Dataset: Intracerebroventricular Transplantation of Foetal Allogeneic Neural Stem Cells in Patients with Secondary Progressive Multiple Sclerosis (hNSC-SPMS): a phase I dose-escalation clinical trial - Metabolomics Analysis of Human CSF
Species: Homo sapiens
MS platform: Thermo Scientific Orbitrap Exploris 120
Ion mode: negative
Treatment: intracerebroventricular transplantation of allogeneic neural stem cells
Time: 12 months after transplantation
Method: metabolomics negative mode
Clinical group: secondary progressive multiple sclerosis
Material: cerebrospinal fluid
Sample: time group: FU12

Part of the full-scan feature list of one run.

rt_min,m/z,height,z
2.17,449.0978,7.8e5,-
2.17,207.1390,6.7e5,-
2.17,277.0333,5.7e5,-
2.17,168.0197,5.5e5,-
2.17,455.2141,2.9e5,-
2.17,169.0170,2.9e5,-
2.17,408.2690,2.2e5,-
2.17,821.6083,1.7e5,-
2.17,769.5345,1.3e5,-
2.17,115.0401,1.3e5,-
2.17,471.2636,1.2e5,-
2.17,444.1980,1.1e5,-
2.17,597.0986,7.5e5,-
2.17,469.2927,1.9e5,-
2.17,474.3879,1.4e5,-
2.17,444.1439,1.4e5,-
2.17,457.2110,1.3e5,-
2.17,594.1222,1.2e5,-
2.18,239.1265,5.7e5,-
2.18,225.1108,2.5e5,-
2.18,153.8686,1.6e5,-
2.18,405.2676,1.5e5,-
2.18,435.2783,1.5e5,-
2.18,222.1249,1.3e5,-
2.18,253.0753,8.5e5,-
2.18,463.3283,7.2e5,-
2.18,746.1188,1.9e5,-
2.18,587.3391,1.7e5,-
2.18,132.9002,1.5e5,-
2.19,571.3277,1.5e6,-
2.19,419.1515,1.2e6,1
2.19,375.0596,6.9e5,-
2.19,470.2611,5.8e5,-
2.19,446.1704,4.9e5,-
2.19,454.2742,3.8e5,-
2.19,125.9003,3.1e5,-
2.19,365.0345,2.0e5,-
2.19,446.2416,1.5e5,-
2.19,168.0235,1.5e5,-
2.19,315.0578,1.4e6,-
2.19,452.0722,6.0e5,-
2.19,316.0570,3.2e5,-
2.19,149.0608,1.4e5,-
2.19,341.1970,1.2e5,-
2.19,307.2045,1.2e5,-
2.19,227.2017,7.8e4,-
2.19,449.0433,1.5e6,1
2.19,335.0032,1.1e6,-
2.19,362.0430,8.2e5,-
2.19,587.2206,7.1e5,-
2.19,282.9948,5.2e5,-
2.19,255.1967,4.7e5,-
2.19,303.0202,3.3e5,-
2.19,419.2832,2.6e5,-
2.19,359.2624,2.6e5,-
2.19,307.2003,2.3e5,-
2.19,505.0512,2.0e5,-
2.19,343.0525,1.8e5,-
2.19,182.9549,1.6e5,-
2.19,869.6751,1.5e5,-
2.19,212.8347,1.4e5,-
2.19,747.1163,1.3e5,-
2.19,445.1121,1.3e5,-
2.20,445.3535,1.4e6,1
2.20,509.0644,1.3e6,1
2.20,495.0487,9.3e5,-
2.20,277.1809,4.3e5,-
2.20,409.1361,3.7e5,-
2.20,445.2807,2.8e5,-
2.20,421.3089,2.6e5,-
2.20,209.1548,2.5e5,-
2.20,418.3255,2.1e5,-
2.20,353.2063,1.9e5,-
2.20,391.1254,1.8e5,-
2.20,317.0547,1.8e5,-
2.20,253.1445,1.7e5,-
2.20,455.2674,1.5e5,-
2.20,431.3377,5.1e5,-
2.20,253.2172,2.9e5,-
2.20,387.1249,2.7e5,-
2.20,334.1372,2.2e5,-
2.20,387.2936,1.3e5,-
2.21,161.0458,1.1e6,-
2.21,306.1968,8.9e5,-
2.21,253.1809,2.7e5,-
2.21,225.0321,2.1e5,-
2.21,179.0562,1.6e5,-
2.21,435.2780,1.6e5,-
2.21,339.2359,1.2e5,-
2.21,375.0788,1.5e6,1
2.21,194.0823,4.8e5,-
2.21,315.0214,3.8e5,-
2.21,391.0910,2.4e5,-
2.21,451.0770,1.6e5,-
2.21,269.2486,9.4e4,-
2.22,893.1560,1.3e6,1
2.22,407.2655,1.2e6,-
2.22,417.3406,1.2e6,1
2.22,411.1696,1.2e6,1
2.22,313.2385,1.2e6,1
2.22,449.2945,1.1e6,1
2.22,283.2643,1.1e6,-
2.22,403.2886,9.8e5,1
2.22,473.3850,7.1e5,1
2.22,803.1057,6.4e5,1
2.22,443.1958,4.7e5,-
2.22,669.1750,4.2e5,1
2.22,352.2015,4.1e5,-
2.22,269.2122,3.6e5,-
2.22,403.3247,3.6e5,-
2.22,405.3042,3.5e5,-
2.22,617.4822,3.4e5,1
2.22,821.1167,3.4e5,1
2.22,768.5315,3.3e5,-
2.22,297.1531,3.3e5,-
2.22,655.1593,3.2e5,1
2.22,339.2540,3.2e5,-
2.22,805.5792,3.0e5,-
2.22,593.1224,2.9e5,-
2.22,417.2679,2.9e5,-
2.22,445.0847,2.6e5,-
2.22,611.3836,2.5e5,-
2.22,501.4162,2.5e5,-
2.22,361.2781,2.4e5,-
2.22,381.1954,2.2e5,-
2.22,536.3808,2.2e5,-
2.22,509.2610,2.2e5,-
2.22,653.3586,2.2e5,-
2.22,611.4020,2.1e5,1
2.22,939.1609,2.1e5,1
2.22,831.5951,2.0e5,1
2.22,363.1848,2.0e5,-
2.22,443.0690,1.8e5,-
2.22,507.1213,1.8e5,-
2.22,701.5940,1.8e5,-
2.22,803.1967,1.8e5,1
2.22,393.1045,1.7e5,-
2.22,507.0308,1.7e5,-
2.22,434.9911,1.7e5,-
2.22,343.2673,1.6e5,-
2.22,223.0823,1.6e5,-
2.22,953.1226,1.6e5,-
2.22,527.2532,1.5e5,-
2.22,372.2939,1.5e5,-
2.22,534.3546,1.3e5,-
2.22,129.0557,1.2e5,-
2.22,342.1726,1.2e5,-
2.22,155.8656,1.2e5,-
2.22,953.1764,1.1e5,1
2.22,163.0398,1.1e5,-
2.22,157.0870,1.1e5,-
2.22,761.1501,1.1e5,-
2.22,147.9589,1.1e5,-
2.22,227.0220,1.0e5,-
2.22,275.0544,9.5e4,-
2.22,311.0629,7.6e5,-
2.22,101.0244,3.1e5,-
2.22,135.8948,2.6e5,-
2.22,462.1160,2.5e5,-
2.22,121.0296,1.3e5,-
2.22,66.0098,1.3e5,-
2.22,160.0378,1.3e5,-
2.22,326.1877,1.0e5,-
2.22,185.1184,1.0e5,-
2.23,241.1809,7.4e5,-
2.23,451.0399,4.3e5,-
2.23,432.0319,3.8e5,-
2.23,544.0649,3.2e5,-
2.23,385.2599,3.0e5,-
2.23,279.1966,2.3e5,-
2.23,487.0174,1.4e5,-
2.23,143.1078,1.2e5,-
2.23,902.5211,8.2e4,-
2.23,449.0433,1.4e6,-
2.23,391.0194,1.3e6,1
2.23,517.0461,8.6e5,1
2.23,463.0589,5.5e5,1
2.23,301.0058,3.9e5,-
2.23,377.0039,3.2e5,-
2.23,284.9743,2.0e5,-
2.23,348.2032,1.6e5,-
2.23,331.0506,1.4e5,-
2.23,227.0045,1.3e5,-
2.23,954.1224,1.3e5,1
2.23,536.4067,1.2e5,-
2.23,503.1627,1.2e5,-
2.23,163.0401,1.0e5,-
2.23,525.0411,7.1e4,-
2.23,225.0076,1.1e6,-
2.23,311.2228,1.0e6,1
2.23,405.2858,8.2e5,1
2.23,315.2542,6.3e5,-
2.23,391.2703,2.9e5,-
2.23,794.5468,2.8e5,-
2.23,392.3174,2.5e5,-
2.23,378.2938,2.4e5,-
2.23,226.0072,2.1e5,-
2.23,433.0122,1.9e5,-
2.23,224.8035,1.8e5,-
2.23,806.1040,1.5e5,-
2.23,519.1037,9.9e4,-
2.23,361.2593,9.2e4,-
2.23,135.0430,8.6e4,-
2.23,227.7935,8.2e4,-
2.24,240.0229,8.7e5,-
2.24,428.8736,5.9e5,-
2.24,381.2411,1.8e5,-
2.24,385.0815,1.7e5,-
2.24,389.0767,1.3e6,1
2.24,435.0819,9.3e5,-
2.24,563.3806,8.7e5,-
2.24,259.1191,6.0e5,-
2.24,319.1402,4.9e5,-
2.24,83.0502,4.8e5,-
2.24,225.1496,3.7e5,-
2.24,421.2807,2.5e5,-
2.24,389.0402,2.3e5,-
2.25,243.1966,7.0e5,-
2.25,183.1390,4.9e5,-
2.25,451.0226,4.4e5,-
2.25,329.2883,2.3e5,-
2.25,930.1337,1.0e5,-
2.25,599.0603,1.0e6,-
2.25,449.0605,3.7e5,-
2.26,379.2160,6.8e5,-
2.26,528.0704,4.3e5,-
2.26,302.9851,4.1e5,-
2.26,575.0701,4.0e5,-
2.26,301.0412,8.6e5,-
2.26,421.1483,6.1e5,-
2.26,417.3221,4.9e5,-
2.26,619.2832,4.1e5,-
2.27,158.9391,1.4e6,-
2.27,433.0666,1.2e6,-
2.27,123.9021,9.2e5,-
2.27,136.8917,8.0e5,-
2.27,136.8632,8.0e5,-
2.27,125.9001,4.5e5,-
2.27,68.9958,3.9e5,-
2.27,312.1722,3.3e5,-
2.27,134.0472,2.2e5,-
2.27,134.8648,1.4e6,-
2.27,253.1421,1.3e6,-
2.27,134.8661,8.7e5,-
2.27,126.9646,7.4e5,-
2.28,377.2904,3.5e5,-
2.28,471.0797,1.1e6,-
2.28,507.0125,9.1e5,-
2.28,509.0092,8.5e5,-
2.28,379.0005,8.1e5,-
2.28,743.1397,8.0e5,-
2.28,581.1043,6.3e5,-
2.28,479.1082,6.3e5,-
2.28,503.0689,5.4e5,-
2.28,432.0822,4.3e5,-
2.28,587.2206,2.9e5,-
2.28,462.1158,1.6e5,-
2.28,527.0205,1.5e5,-
2.29,118.9269,1.3e6,-
2.29,745.1377,4.1e5,-
2.29,275.0364,3.6e5,-
2.29,515.1810,3.4e5,-
2.29,392.3173,2.0e5,-
2.29,540.0939,2.0e5,-
2.29,115.0037,1.2e5,-
2.29,136.8632,7.7e5,-
2.29,523.0621,7.3e5,1
2.29,595.1018,7.1e5,1
2.29,282.9950,5.9e5,-
2.29,505.0515,5.4e5,-
2.29,703.1623,5.0e5,-
2.29,248.0800,4.7e5,-
2.29,311.0629,3.3e5,-
2.29,405.3042,1.9e5,-
2.29,155.8741,1.5e5,-
2.29,160.0377,1.1e5,-
2.30,301.0059,6.5e5,-
2.30,167.0201,5.7e5,-
2.30,242.0561,2.9e5,-
2.30,804.1063,2.3e5,-
2.30,403.3249,2.1e5,-
2.30,127.8974,2.0e5,-
2.30,253.2173,2.0e5,-
2.30,340.2033,1.3e5,-
2.30,149.0608,1.2e5,-
2.30,387.0972,1.4e6,-
2.30,317.0723,1.1e6,-
2.30,463.0953,9.6e5,1
2.30,357.0138,8.9e5,1
2.30,619.2831,7.3e5,-
2.30,356.0843,5.6e5,-
2.30,470.2611,4.9e5,-
2.30,298.0509,4.2e5,-
2.30,366.2174,4.2e5,-
2.30,376.0742,3.9e5,-
2.30,439.1829,3.5e5,-
2.30,89.0421,3.3e5,-
2.30,393.1046,3.2e5,-
2.30,469.2828,2.8e5,-
2.30,379.2163,2.5e5,-
2.30,383.1746,2.4e5,-
2.30,129.0557,2.3e5,-
2.30,745.1179,2.1e5,-
2.30,953.1224,2.0e5,1
2.30,135.8948,1.9e5,-
2.30,391.0195,1.7e5,-
2.30,403.2702,1.5e5,-
2.30,465.0558,1.4e5,-
2.30,237.1497,1.2e5,-
2.31,595.1196,6.6e5,-
2.31,593.1222,5.2e5,-
2.31,943.1844,4.2e5,-
2.31,512.0388,2.5e5,-
2.31,794.5470,2.0e5,-
2.31,778.5600,1.9e5,-
2.31,277.1843,1.7e5,-
2.31,794.5818,1.6e5,-
2.31,933.1296,1.5e5,-
2.31,421.2991,1.1e5,-
2.31,600.0603,1.5e6,-
2.31,271.2278,6.4e5,1
2.31,931.1308,2.7e5,-
2.31,617.1016,1.1e5,-
2.32,688.1445,1.3e6,1
2.32,729.1416,1.1e6,-
2.32,463.0591,6.9e5,1
2.32,662.0562,6.2e5,1
2.32,715.1259,3.3e5,1
2.32,426.1876,2.2e5,-
2.32,669.1754,1.5e5,-
2.32,594.3756,1.2e5,-
2.32,161.9137,1.2e5,-
2.32,417.2680,8.6e4,-
2.32,730.1423,8.4e5,1
2.32,669.1206,7.6e5,1
2.32,269.2122,7.5e5,-
2.32,705.0972,6.9e5,1
2.32,445.2392,6.6e5,-
2.32,216.8538,4.6e5,-
2.32,377.0388,4.1e5,-
2.32,525.2012,3.0e5,-
2.32,596.1200,2.8e5,1
2.32,507.0309,2.7e5,-
2.32,594.1232,2.5e5,-
2.32,94.9808,2.0e5,-
2.32,655.0683,2.0e5,-
2.32,342.1729,2.0e5,-
2.32,329.2883,1.9e5,-
2.32,732.1160,1.6e5,1
2.32,391.2888,1.5e5,-
2.32,307.2003,1.2e5,-
2.32,291.2000,1.1e5,-
2.32,451.2913,9.9e4,-
2.32,397.2543,9.0e4,-
2.32,341.1964,8.1e4,-
2.32,945.1829,4.5e5,1
2.32,342.1778,4.0e5,-
2.32,929.1327,3.4e5,1
2.32,944.1847,2.8e5,-
2.32,197.1548,2.6e5,-
2.32,932.1313,2.3e5,-
2.32,418.3439,2.3e5,-
2.32,224.8035,1.3e5,-
2.32,850.4902,1.1e5,-
2.32,128.0353,8.9e4,-
2.32,485.2708,8.7e4,-
2.32,412.1700,8.4e4,-
2.33,463.0954,5.3e5,-
2.33,119.0350,1.2e5,-
2.33,563.2486,9.3e4,-
2.33,126.9359,9.1e4,-
2.33,870.6226,8.0e4,-
2.33,499.0721,1.3e6,1
2.33,221.1547,1.2e6,-
2.33,445.0847,9.4e5,-
2.33,526.0908,4.2e5,1
2.33,447.0813,1.8e5,-
2.33,393.1591,9.8e4,-
2.34,515.4502,4.0e5,-
2.34,333.1381,3.0e5,-
2.34,525.0415,1.9e5,-
2.34,372.2941,1.4e5,-
2.34,527.0203,1.1e5,-
2.34,897.1539,1.1e5,1
2.34,114.9362,9.4e4,-
2.34,348.2031,8.8e4,-
2.34,958.1496,7.7e4,-
2.34,493.0332,1.4e5,-
2.34,355.2490,1.3e5,-
2.34,241.2173,9.9e4,-
2.35,485.0200,1.4e6,1
2.35,509.0645,1.2e6,-
2.35,333.2284,7.6e5,-
2.35,659.0270,1.7e5,-
2.35,344.1748,1.5e5,-
2.35,293.1794,1.4e5,-
2.35,559.2075,1.4e5,-
2.35,507.0308,1.1e6,-
2.35,413.0154,9.8e5,-
2.35,436.0410,6.3e5,-
